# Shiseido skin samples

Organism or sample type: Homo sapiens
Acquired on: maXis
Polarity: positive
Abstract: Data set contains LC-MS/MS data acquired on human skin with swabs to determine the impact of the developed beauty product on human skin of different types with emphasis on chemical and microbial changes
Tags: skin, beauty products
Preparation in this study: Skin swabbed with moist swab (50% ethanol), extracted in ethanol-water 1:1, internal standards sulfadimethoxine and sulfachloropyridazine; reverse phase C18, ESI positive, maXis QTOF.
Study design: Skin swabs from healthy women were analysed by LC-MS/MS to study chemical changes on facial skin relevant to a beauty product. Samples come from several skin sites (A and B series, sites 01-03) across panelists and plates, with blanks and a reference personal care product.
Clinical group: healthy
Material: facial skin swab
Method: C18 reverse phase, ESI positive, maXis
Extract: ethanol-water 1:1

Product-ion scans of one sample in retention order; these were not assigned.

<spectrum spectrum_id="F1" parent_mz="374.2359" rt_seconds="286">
<mz>137.063 179.000 186.923 322.382 354.894 356.869 366.162 370.891 372.336 374.237</mz>
<intensity>11 9 16 9 16 12 10 9 10 100</intensity>
</spectrum>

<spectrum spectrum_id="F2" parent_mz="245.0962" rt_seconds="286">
<mz>89.021 97.999 100.075 239.999 245.098</mz>
<intensity>16 4 19 3 100</intensity>
</spectrum>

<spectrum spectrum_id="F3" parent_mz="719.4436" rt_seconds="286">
<mz>167.070 231.145 347.849 405.215 517.185 568.728 611.367 716.929 717.441 719.433</mz>
<intensity>22 24 25 37 27 27 29 26 55 100</intensity>
</spectrum>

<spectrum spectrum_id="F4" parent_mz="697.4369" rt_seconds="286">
<mz>117.089 127.081 177.111 331.177 363.196 444.511 460.840 510.926 524.836 694.948</mz>
<intensity>65 84 62 88 63 100 64 61 66 71</intensity>
</spectrum>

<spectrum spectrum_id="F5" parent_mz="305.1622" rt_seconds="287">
<mz>173.067 202.102 231.047 245.121 269.929 272.874 276.849 285.286 287.154 303.282</mz>
<intensity>91 69 47 100 81 42 48 47 44 47</intensity>
</spectrum>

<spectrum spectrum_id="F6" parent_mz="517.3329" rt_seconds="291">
<mz>103.075 117.093 133.086 147.103 148.106 161.117 191.130 199.091 507.498 515.775</mz>
<intensity>100 48 54 26 15 24 21 17 20 22</intensity>
</spectrum>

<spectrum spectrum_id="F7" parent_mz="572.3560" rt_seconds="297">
<mz>103.075 117.087 133.088 147.105 158.903 414.882 419.877 541.262 569.360 570.365</mz>
<intensity>100 49 42 56 71 38 39 36 39 71</intensity>
</spectrum>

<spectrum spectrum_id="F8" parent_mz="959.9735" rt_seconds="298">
<mz>214.106 249.095 307.887 321.095 612.717 651.994 652.757 683.187 685.716 892.622</mz>
<intensity>65 67 76 55 83 72 73 100 58 76</intensity>
</spectrum>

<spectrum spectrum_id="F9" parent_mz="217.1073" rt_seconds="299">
<mz>101.026 137.015 156.959 158.037 186.089 217.106</mz>
<intensity>2 6 3 3 11 100</intensity>
</spectrum>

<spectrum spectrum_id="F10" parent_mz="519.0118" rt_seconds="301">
<mz>103.077 133.084 199.100 337.880 380.178 418.119 466.810 499.015 507.511 516.517</mz>
<intensity>100 33 25 34 25 33 27 25 77 25</intensity>
</spectrum>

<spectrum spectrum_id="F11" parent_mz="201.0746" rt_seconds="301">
<mz>159.027 165.854 201.073</mz>
<intensity>20 15 100</intensity>
</spectrum>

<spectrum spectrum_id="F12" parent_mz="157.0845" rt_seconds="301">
<mz>101.961 139.000 157.085</mz>
<intensity>14 14 100</intensity>
</spectrum>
